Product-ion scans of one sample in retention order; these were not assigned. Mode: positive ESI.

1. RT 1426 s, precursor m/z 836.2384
146.9824:139 149.0455:233 167.0563:114 221.0854:159 222.0873:62 223.0815:107 225.0441:126 227.0403:74 239.0963:162 240.0959:102 241.0931:137 281.0513:99 282.0526:64 283.0505:105 285.0100:91 286.0121:57 287.0078:116 299.0627:253 300.0633:155 301.0604:240 302.0616:85 355.0710:252 356.0720:269 357.0695:435 358.0692:183 359.0285:66 359.0658:122 360.0304:70 361.0289:177 416.0393:65 417.0369:140 418.0378:64 652.6024:999 653.6071:153 776.5948:470 777.5955:78

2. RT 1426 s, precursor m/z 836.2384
266.9232:50 281.0377:61 281.9803:56 282.9702:99 355.0170:195 356.0405:219 357.0201:424 357.9876:163 359.0227:123 431.0172:65 505.0571:45 507.0739:45 652.5751:52 776.5697:999 777.5951:420

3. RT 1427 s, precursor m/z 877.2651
184.0496:154 450.9805:44 553.7328:49 735.7383:999 736.7349:761 817.8096:80 819.0657:155 859.6650:71 867.6047:149

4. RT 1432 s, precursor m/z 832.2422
149.0454:268 167.0561:134 184.0742:125 221.0853:284 225.0439:196 239.0959:302 281.0521:213 285.0108:208 299.0629:506 341.0192:102 344.9778:85 355.0713:999 359.0298:296 400.9861:72 415.0384:231 418.9966:69 429.0901:63

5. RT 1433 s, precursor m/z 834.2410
149.0455:616 150.0452:98 167.0563:280 221.0852:483 222.0866:136 223.0832:80 225.0439:354 226.0439:107 227.0414:106 239.0960:549 240.0967:143 241.0930:118 281.0525:252 282.0522:110 283.0505:104 285.0111:416 286.0115:142 287.0081:142 299.0630:814 300.0636:321 301.0611:350 341.0184:131 343.0169:87 344.9772:116 355.0715:999 356.0722:535 357.0696:796 359.0302:326 360.0311:159 361.0277:252 400.9851:78 402.9821:83 415.0383:190 416.0403:145 417.0364:235 632.6321:88

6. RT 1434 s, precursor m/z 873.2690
268.0943:84 282.9774:86 309.1483:60 453.1707:84 532.4319:54 574.7919:47 597.6223:84 602.2815:62 616.4803:41 634.4620:126 685.4974:139 690.4559:77 692.9171:48 731.5815:570 732.7872:273 759.5494:92 760.4907:76 788.7188:52 797.3331:262 813.5137:231 814.6718:390 829.6705:999 830.6707:172 852.6832:186 855.5475:144

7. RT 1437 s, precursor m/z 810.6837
146.9822:65 184.0739:999 185.0772:95 193.8988:42 262.2541:235 263.2571:77 264.2688:51 280.2663:46 323.6722:41 356.2318:49 369.9319:43 400.2395:41 418.3370:84 419.3380:81 444.4106:42 459.5315:41 486.9348:56 524.4028:41 537.2998:45 553.4904:45 578.1384:47 587.0684:48 616.0428:46 627.5887:248 649.4296:40 686.6335:48 751.5770:121

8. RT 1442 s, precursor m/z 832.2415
149.0454:233 167.0561:104 184.0742:999 185.0779:135 186.0788:45 221.0854:264 225.0439:169 239.0960:256 281.0524:173 285.0111:189 299.0629:447 341.0189:90 344.9771:85 355.0714:830 359.0298:285 400.9858:65 415.0386:195 418.9960:70 429.0900:58

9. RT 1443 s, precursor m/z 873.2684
634.7568:122 795.9231:114 796.7062:999 797.8294:69 813.8262:122 814.6390:177 829.6638:73

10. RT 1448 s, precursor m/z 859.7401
184.0460:363 185.1489:238 186.0968:84 385.3774:73 487.4559:105 521.7177:105 542.3382:67 565.9269:128 570.6641:139 585.3712:100 601.4841:124 615.6361:228 618.6296:58 651.4276:134 675.5097:48 676.5051:62 735.9589:103 745.5951:80 765.7875:191 778.5798:265 789.6430:59 801.8945:521 816.5407:123 823.8144:80 837.6175:148 841.6812:999 842.7596:114 851.8026:48

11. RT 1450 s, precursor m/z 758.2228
91.0573:69 149.0454:507 167.0560:254 184.0735:186 221.0851:238 225.0437:301 239.0959:261 281.0523:370 285.0114:125 294.3174:55 299.0627:999 326.9671:42 341.0183:266 344.9770:197 355.0711:350 359.0296:667 367.3221:328 392.2937:54 395.3533:52 400.9845:40 415.0380:447 429.0909:150 475.0062:65

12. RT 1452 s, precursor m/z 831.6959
184.0256:999 355.0701:114 669.7871:55 813.7065:328

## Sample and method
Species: Homo sapiens
Instrument: LTQ Orbitrap Velos
Study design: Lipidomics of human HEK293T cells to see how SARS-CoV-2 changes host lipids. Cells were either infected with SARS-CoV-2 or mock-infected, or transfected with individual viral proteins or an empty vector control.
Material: cells
Strain: HEK293T-ACE2
Treatment: mock infection
Study: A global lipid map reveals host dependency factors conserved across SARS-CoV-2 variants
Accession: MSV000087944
